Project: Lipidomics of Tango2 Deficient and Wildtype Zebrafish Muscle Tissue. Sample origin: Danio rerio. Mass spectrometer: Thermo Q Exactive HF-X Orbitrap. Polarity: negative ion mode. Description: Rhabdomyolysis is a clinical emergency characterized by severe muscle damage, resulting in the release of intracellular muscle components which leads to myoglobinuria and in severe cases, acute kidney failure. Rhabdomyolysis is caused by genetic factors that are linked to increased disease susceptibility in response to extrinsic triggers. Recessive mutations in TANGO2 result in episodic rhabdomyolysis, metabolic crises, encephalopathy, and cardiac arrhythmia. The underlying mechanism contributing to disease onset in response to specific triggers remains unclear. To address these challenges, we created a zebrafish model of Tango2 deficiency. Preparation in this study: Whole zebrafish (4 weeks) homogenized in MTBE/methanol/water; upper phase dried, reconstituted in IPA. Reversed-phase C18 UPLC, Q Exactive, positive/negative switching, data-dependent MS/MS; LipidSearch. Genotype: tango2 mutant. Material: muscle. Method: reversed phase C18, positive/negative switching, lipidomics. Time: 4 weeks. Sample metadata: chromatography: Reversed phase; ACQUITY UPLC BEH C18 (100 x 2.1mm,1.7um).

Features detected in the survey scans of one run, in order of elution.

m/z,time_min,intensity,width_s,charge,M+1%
643.3161,1.30,4.2e5,9,-,-
207.1390,1.30,4.2e5,15,-,-
607.3359,1.30,4.1e5,9,-,-
565.2885,1.30,3.8e5,12,-,-
343.2129,1.30,3.7e5,15,-,-
417.2137,1.30,3.7e5,9,-,-
341.1973,1.30,3.7e5,12,-,-
651.3249,1.30,3.6e5,7,-,-
211.1339,1.30,3.5e5,10,-,-
501.2718,1.30,3.5e5,8,-,-
509.2610,1.30,3.5e5,12,-,-
593.3194,1.30,3.3e5,9,-,-
796.0855,1.30,3.2e5,20,-,-
475.2577,1.30,3.1e5,12,-,-
355.2133,1.30,3.1e5,15,-,-
549.3297,1.30,3.1e5,11,-,-
435.2245,1.30,2.9e5,8,-,-
215.0926,1.30,2.9e5,9,-,-
289.1297,1.30,2.8e5,9,-,-
241.1446,1.30,2.7e5,12,-,-
385.1875,1.30,2.7e5,12,-,-
457.2820,1.30,2.6e5,11,-,-
297.1711,1.30,2.3e5,10,-,-
339.1816,1.30,2.1e5,9,-,-
203.0561,1.32,1.3e6,12,-,-
631.3489,1.32,1.2e6,16,1,39
299.1869,1.32,7.3e5,11,-,-
270.2081,1.32,6.1e5,15,-,-
299.1502,1.32,5.0e5,15,-,-
491.2873,1.32,4.8e5,9,-,-
888.0663,1.32,4.3e5,19,-,-
419.2300,1.32,3.6e5,8,-,-
459.2975,1.32,3.0e5,8,-,-
573.3301,1.32,2.9e5,7,-,-
371.2443,1.32,2.3e5,10,-,-
431.1381,1.32,2.0e5,11,-,-
269.1762,1.35,6.0e5,14,-,-
461.2402,1.35,5.4e5,15,-,-
259.1189,1.35,4.3e5,11,-,-
471.2976,1.35,3.5e5,11,-,-
465.3231,1.35,3.5e5,18,-,-
327.2180,1.35,3.5e5,12,-,-
229.1446,1.35,3.4e5,11,-,-
383.2445,1.35,3.1e5,17,-,-
255.1602,1.35,2.4e5,7,-,-
413.2555,1.35,2.4e5,14,-,-
253.1811,1.35,2.3e5,14,-,-
224.1657,1.35,2.1e5,11,-,-
213.1496,1.37,4.4e5,14,-,-
271.1917,1.37,4.0e5,14,-,-
447.1664,1.37,3.7e5,14,-,-
357.2288,1.37,3.6e5,12,-,-
243.1240,1.37,3.1e5,9,-,-
459.2318,1.39,9.5e5,10,1,36
426.9687,1.39,7.3e5,8,-,-
297.2074,1.39,2.9e5,17,-,-
321.2106,1.39,2.6e5,20,-,-
209.1548,1.42,1.9e6,13,-,-
253.1450,1.42,6.8e5,13,-,-
243.1605,1.42,5.7e5,15,-,-
283.1917,1.42,4.7e5,17,-,-
861.6048,1.42,2.6e5,8,-,-
374.2455,1.44,5.8e5,14,-,-
579.2029,1.44,4.2e5,6,-,-
295.1554,1.44,3.1e5,10,-,-
249.1532,1.44,2.8e5,7,-,-
529.2460,1.44,2.6e5,19,-,-
425.2579,1.44,2.1e5,11,-,-
284.1381,1.46,1.3e6,7,-,-
489.3265,1.46,4.8e5,6,-,-
517.3119,1.46,4.7e5,7,-,-
591.2655,1.46,3.2e5,6,-,-
285.1453,1.46,2.3e5,9,-,-
329.2341,1.46,2.0e5,13,-,-
294.1829,1.46,1.8e5,14,-,-
341.2337,1.51,4.2e5,24,-,-
342.1747,1.54,3.8e5,18,-,-
794.0755,1.56,3.0e5,18,-,-
565.2235,1.56,2.5e5,13,-,-
311.2231,1.58,5.7e5,23,-,-
355.1683,1.58,4.3e5,20,-,-
228.9696,1.58,1.9e5,20,-,-
499.1730,1.61,5.0e5,14,-,-
255.1969,1.61,4.9e5,22,-,-
447.3122,1.61,3.6e5,6,-,-
295.2279,1.61,2.7e5,16,-,-
501.0160,1.61,2.7e5,64,-,-
320.1902,1.61,2.5e5,13,-,-
421.1563,1.63,1.2e6,17,1,30
864.5358,1.63,3.9e5,63,-,-
325.2387,1.63,3.4e5,26,-,-
339.2543,1.63,1.6e5,12,-,-
327.2543,1.63,1.5e5,12,-,-
218.9129,1.66,4.3e5,13,-,-
505.3216,1.66,3.6e5,26,-,-
282.0985,1.66,2.5e5,6,-,-
481.0093,1.66,2.1e5,19,-,-
226.9715,1.66,1.6e5,12,-,-
1466.9772,1.68,2.6e5,26,-,-
309.1533,1.68,2.2e5,13,-,-
510.0449,1.70,1.7e6,9,-,-
512.0420,1.70,1.0e6,10,-,-
423.1532,1.70,5.1e5,16,-,-
546.0220,1.70,3.9e5,12,-,-
385.1793,1.70,3.9e5,19,-,-
313.2388,1.70,2.7e5,30,-,-
548.0196,1.73,3.0e5,13,-,-
863.6331,1.73,2.5e5,12,-,-
387.2873,1.73,2.3e5,12,-,-
499.3109,1.73,2.2e5,6,-,-
521.0224,1.75,3.1e5,43,-,-
612.0395,1.75,2.4e5,16,-,-
204.9893,1.75,1.5e5,10,-,-
285.2074,1.78,3.5e5,36,-,-
383.2810,1.78,2.9e5,36,-,-
344.9961,1.78,1.8e5,13,-,-
500.2795,1.80,5.3e5,17,-,-
540.0379,1.80,2.4e5,19,-,-
606.0705,1.80,2.3e5,14,-,-
405.0160,1.80,1.9e5,27,-,-
560.3006,1.82,6.4e5,14,-,-
642.0465,1.82,3.8e5,12,-,-
323.1690,1.82,3.2e5,33,-,-
367.0349,1.82,2.3e5,33,-,-
440.9972,1.85,2.5e5,29,-,-
341.0034,1.85,2.3e5,27,-,-
436.0282,1.85,2.1e5,69,-,-
862.5285,1.87,3.1e5,63,-,-
863.5288,1.90,1.1e6,68,-,-
384.2222,1.90,5.9e5,14,-,-
505.2581,1.90,3.3e5,16,-,-
1075.0782,1.90,2.8e5,32,-,-
415.0179,1.90,2.0e5,20,-,-
478.2010,1.92,1.1e6,16,1,32
218.9285,1.92,3.8e5,7,-,-
529.3055,1.92,2.5e5,13,-,-
216.9890,1.97,1.7e5,9,-,-
420.9916,1.97,1.6e5,9,-,-
846.0834,1.99,3.5e5,110,-,-
643.2922,1.99,2.9e5,12,-,-
586.3169,2.02,1.9e6,20,1,30
526.2952,2.02,1.3e6,17,1,39
862.5848,2.02,8.0e5,60,-,-
475.2653,2.02,4.8e5,20,-,-
261.8926,2.02,2.2e5,17,-,-
271.2282,2.04,3.6e5,27,-,-
487.2627,2.04,2.9e5,16,-,-
320.9968,2.04,2.5e5,27,-,-
254.9867,2.04,2.1e5,16,-,-
279.1642,2.06,1.3e6,29,-,-
410.1625,2.06,2.7e5,10,-,-
385.0095,2.06,1.9e5,19,-,-
301.2173,2.09,3.8e5,19,-,-
813.0731,2.09,2.6e5,40,-,-
610.2072,2.09,2.1e5,10,-,-
498.2639,2.11,1.4e6,14,1,26
421.2274,2.11,8.6e5,11,-,-
619.2907,2.11,7.5e5,14,1,31
277.2175,2.11,7.2e5,21,-,-
306.9993,2.11,5.2e5,121,-,-
640.1331,2.11,3.3e5,20,-,-
269.2126,2.11,3.2e5,6,-,-
555.2750,2.11,3.0e5,6,-,-
434.2379,2.11,2.1e5,7,-,-
862.5425,2.11,2.1e5,14,-,-
365.2704,2.11,1.6e5,16,-,-
301.6736,2.14,3.8e5,21,-,-
579.2304,2.14,2.7e5,6,-,-
863.5923,2.16,3.8e5,23,-,-
461.0031,2.16,2.7e5,31,-,-
245.0796,2.16,2.3e5,29,-,-
474.2637,2.18,1.4e6,17,-,-
604.1559,2.18,3.5e5,19,-,-
297.2438,2.21,5.7e5,31,-,-
218.9154,2.21,3.4e5,16,-,-
218.9234,2.23,8.2e5,24,-,-
862.6348,2.23,6.5e5,55,1,36
823.0763,2.23,4.0e5,16,-,-
256.9553,2.23,2.4e5,64,-,-
612.0405,2.23,2.1e5,11,-,-
473.2838,2.23,1.9e5,9,-,-
323.0128,2.23,1.8e5,20,-,-
397.2275,2.25,1.3e6,19,1,25
529.3114,2.25,2.5e5,18,-,-
217.8656,2.25,2.4e5,18,-,-
588.3327,2.28,1.1e6,23,-,-
441.2535,2.28,7.1e5,18,-,-
351.2214,2.28,2.9e5,29,-,-
263.8896,2.28,2.6e5,10,-,-
479.2986,2.28,2.0e5,10,-,-
327.2336,2.30,8.6e5,21,1,33
538.3164,2.30,5.6e5,19,-,-
485.2804,2.30,4.9e5,11,-,-
460.1556,2.30,3.0e5,100,-,-
386.2380,2.30,2.3e5,13,-,-
1466.9780,2.30,2.0e5,17,-,-
434.0263,2.33,2.8e5,33,-,-
311.2598,2.33,2.3e5,18,-,-
216.9890,2.33,2.2e5,11,-,-
573.3335,2.33,1.8e5,10,-,-
339.0069,2.33,1.7e5,11,-,-
489.2785,2.35,5.4e5,26,-,-
223.8394,2.35,2.9e5,61,-,-
323.1902,2.37,8.1e5,29,1,15
478.2950,2.37,5.6e5,19,-,-
1666.9659,2.37,2.8e5,23,-,-
327.2544,2.37,2.6e5,23,-,-
410.1622,2.37,2.1e5,11,-,-
837.0940,2.37,2.1e5,11,-,-
506.3234,2.37,1.4e5,19,-,-
863.6113,2.40,4.2e5,16,-,-
367.2858,2.40,2.9e5,26,-,-
896.1424,2.40,2.7e5,11,-,-
793.0664,2.40,1.9e5,16,-,-
680.0297,2.40,1.7e5,11,-,-
277.0090,2.40,1.5e5,18,-,-
249.1499,2.42,7.7e5,20,-,-
341.0033,2.42,2.4e5,43,-,-
205.1596,2.44,2.1e5,16,-,-
528.3109,2.47,7.7e5,23,-,-
206.9726,2.47,6.6e5,47,-,-
589.3360,2.47,5.2e5,18,-,-
450.2636,2.47,2.8e5,16,-,-
299.8664,2.47,1.9e5,11,-,-
535.7939,2.47,1.8e5,13,-,-
279.2334,2.52,7.4e5,20,-,-
303.2331,2.52,3.7e5,27,-,-
353.2154,2.52,2.0e5,17,-,-
225.8975,2.52,1.6e5,13,-,-
425.0224,2.52,1.4e5,7,-,-
500.2796,2.54,1.8e6,18,1,33
552.2748,2.54,4.3e5,21,-,-
218.9308,2.54,3.9e5,37,-,-
367.0349,2.54,2.9e5,57,-,-
401.0748,2.54,2.3e5,7,-,-
254.9869,2.54,1.7e5,11,-,-
474.1040,2.56,6.0e5,17,-,-
476.1015,2.56,5.3e5,13,-,-
261.8927,2.56,3.2e5,62,-,-
332.1134,2.56,2.3e5,26,-,-
862.6085,2.59,1.1e6,21,-,-
863.5072,2.59,8.5e5,21,-,-
367.2164,2.59,5.9e5,14,1,30
301.6898,2.59,2.3e5,19,-,-
338.2093,2.59,1.6e5,9,-,-
411.2430,2.61,3.9e5,9,-,-
526.3163,2.61,3.3e5,30,-,-
215.8685,2.61,3.3e5,68,-,-
255.8226,2.66,9.7e5,73,-,-
466.2949,2.66,4.1e5,30,-,-
863.5953,2.66,3.8e5,23,-,-
217.8655,2.66,2.3e5,54,-,-
662.1122,2.66,2.3e5,11,-,-
494.1071,2.66,1.9e5,14,-,-
264.9909,2.66,1.8e5,16,-,-
209.8340,2.66,1.5e5,17,-,-
794.0743,2.68,3.5e5,75,-,-
295.2280,2.68,3.1e5,20,-,-
455.2697,2.68,2.4e5,9,-,-
420.9909,2.68,2.2e5,56,-,-
249.9783,2.68,2.0e5,51,-,-
476.2793,2.70,1.4e6,13,1,26
864.5336,2.70,4.2e5,23,-,-
367.0183,2.70,3.0e5,160,-,-
301.6736,2.70,2.7e5,11,-,-
540.0910,2.70,2.5e5,13,-,-
201.8348,2.70,1.9e5,7,-,-
538.0940,2.73,7.2e5,21,-,-
503.1206,2.73,6.8e5,21,-,-
228.9694,2.73,2.2e5,33,-,-
626.0511,2.75,5.0e5,14,-,-
520.1780,2.75,3.4e5,16,-,-
530.3263,2.75,3.3e5,28,-,-
481.0095,2.75,3.1e5,74,-,-
483.2739,2.75,2.7e5,21,-,-
660.1147,2.75,2.5e5,17,-,-
436.0275,2.75,2.1e5,11,-,-
862.5949,2.78,9.8e5,10,-,-
427.0907,2.78,9.2e5,21,1,19
624.1374,2.78,5.4e5,10,-,-
590.3488,2.78,3.7e5,20,-,-
504.1145,2.78,3.2e5,20,-,-
588.1610,2.78,2.2e5,16,-,-
297.8693,2.78,2.1e5,13,-,-
429.9977,2.78,1.6e5,18,-,-
626.1348,2.80,3.8e5,18,-,-
510.1484,2.80,3.7e5,18,-,-
552.3328,2.80,3.5e5,18,-,-
299.2594,2.80,3.0e5,48,-,-
861.6006,2.80,2.4e5,11,-,-
669.0523,2.80,2.3e5,24,-,-
265.8510,2.80,2.0e5,26,-,-
863.5289,2.82,1.1e6,23,-,-
614.3481,2.82,8.0e5,24,1,30
628.0463,2.82,6.3e5,28,-,-
554.3267,2.82,6.1e5,24,-,-
862.5824,2.82,5.9e5,14,-,-
218.9799,2.82,3.0e5,38,-,-
263.8897,2.82,2.1e5,38,-,-
337.2063,2.85,1.5e6,16,1,16
735.2997,2.85,7.5e5,16,1,56
207.8367,2.85,4.2e5,45,-,-
1666.9645,2.85,4.1e5,22,-,-
898.1405,2.85,3.1e5,17,-,-
896.1423,2.85,2.9e5,24,-,-
218.9266,2.87,1.0e6,15,-,-
266.9866,2.87,1.6e5,13,-,-
307.1951,2.89,4.0e5,26,-,-
1566.9722,2.89,3.4e5,129,-,-
536.0973,2.92,8.3e5,21,1,38
235.9261,2.92,3.7e5,53,-,-
509.2898,2.92,3.0e5,18,-,-
388.2535,2.92,2.9e5,13,-,-
487.1524,2.92,2.6e5,21,-,-
471.0250,2.94,3.0e5,62,-,-
492.3108,2.94,2.7e5,25,-,-
431.0125,2.94,2.5e5,48,-,-
228.9694,2.94,2.3e5,10,-,-
226.9713,2.94,2.3e5,72,-,-
540.0375,2.94,2.2e5,15,-,-
417.2110,2.94,1.8e5,25,-,-
526.2951,3.01,6.5e5,18,1,38
502.2950,3.01,3.7e5,16,-,-
515.0970,3.01,3.5e5,15,-,-
436.0281,3.01,2.7e5,24,-,-
512.0966,3.03,1.1e6,21,1,33
488.1460,3.03,3.0e5,18,-,-
539.0323,3.03,2.3e5,10,-,-
332.9971,3.03,2.2e5,34,-,-
381.2325,3.05,9.5e5,15,-,-
486.1487,3.05,9.0e5,17,-,-
516.0907,3.05,3.5e5,19,-,-
1466.9786,3.05,3.5e5,23,-,-
403.0910,3.08,1.4e6,19,1,22
480.1138,3.08,5.8e5,18,-,-
457.2524,3.08,5.2e5,12,-,-
920.1683,3.08,4.3e5,101,-,-
496.1778,3.08,4.0e5,15,-,-
628.1996,3.08,3.8e5,12,-,-
256.9553,3.08,2.3e5,10,-,-
245.0796,3.08,2.3e5,57,-,-
634.1259,3.10,1.5e6,12,1,35
863.5275,3.10,1.1e6,12,-,-
638.1221,3.10,5.3e5,8,-,-
458.2589,3.10,4.3e5,7,-,-
660.2174,3.10,2.7e5,14,-,-
434.0266,3.10,2.7e5,39,-,-
264.9906,3.10,1.8e5,11,-,-
644.1189,3.12,8.1e5,21,1,41
648.1153,3.12,2.8e5,8,-,-
395.3170,3.12,2.3e5,26,-,-
608.1418,3.15,1.6e6,21,1,31
339.2907,3.15,7.8e5,25,-,-
301.6722,3.15,3.1e5,22,-,-
387.0249,3.15,3.0e5,104,-,-
283.1107,3.15,2.9e5,5,-,-
332.1136,3.15,2.2e5,12,-,-
255.2332,3.17,7.9e5,27,-,-
425.2587,3.17,5.8e5,10,-,-
862.5287,3.17,3.2e5,14,-,-
405.0157,3.17,2.6e5,9,-,-
415.0180,3.17,2.0e5,20,-,-
381.0158,3.17,1.7e5,14,-,-
864.5374,3.19,3.9e5,12,-,-
441.2534,3.19,3.1e5,62,-,-
813.0735,3.19,2.2e5,16,-,-
341.0034,3.21,2.7e5,32,-,-
228.9692,3.21,2.4e5,18,-,-
248.9962,3.21,1.9e5,16,-,-
481.0095,3.24,3.2e5,16,-,-
469.2848,3.24,3.1e5,14,-,-
446.0729,3.24,2.0e5,11,-,-
389.0049,3.24,1.6e5,12,-,-
246.9997,3.24,1.6e5,11,-,-
464.3153,3.26,3.6e5,18,-,-
641.3797,3.26,2.4e5,7,-,-
282.2523,3.26,2.4e5,26,-,-
320.9967,3.26,2.2e5,26,-,-
344.9966,3.26,2.2e5,27,-,-
218.9276,3.28,9.8e5,16,-,-
796.0862,3.28,3.1e5,128,-,-
456.1070,3.28,2.7e5,22,-,-
299.2594,3.28,2.4e5,19,-,-
451.0186,3.30,3.2e5,120,-,-
355.0004,3.30,1.5e5,19,-,-
281.2492,3.33,1.2e6,16,-,-
436.0441,3.33,6.3e5,16,-,-
438.0409,3.33,6.2e5,18,-,-
275.2020,3.33,5.0e5,16,-,-
637.3089,3.33,3.5e5,15,-,-
453.1068,3.35,1.6e6,22,-,-
351.2217,3.35,2.6e5,28,-,-
539.0319,3.35,2.2e5,17,-,-
324.9906,3.35,1.9e5,11,-,-
296.9970,3.35,1.5e5,9,-,-
536.1649,3.37,1.2e6,19,1,38
455.1036,3.37,1.0e6,20,-,-
546.1941,3.37,7.2e5,19,1,37
218.9210,3.37,5.8e5,7,-,-
524.1404,3.37,5.0e5,19,-,-
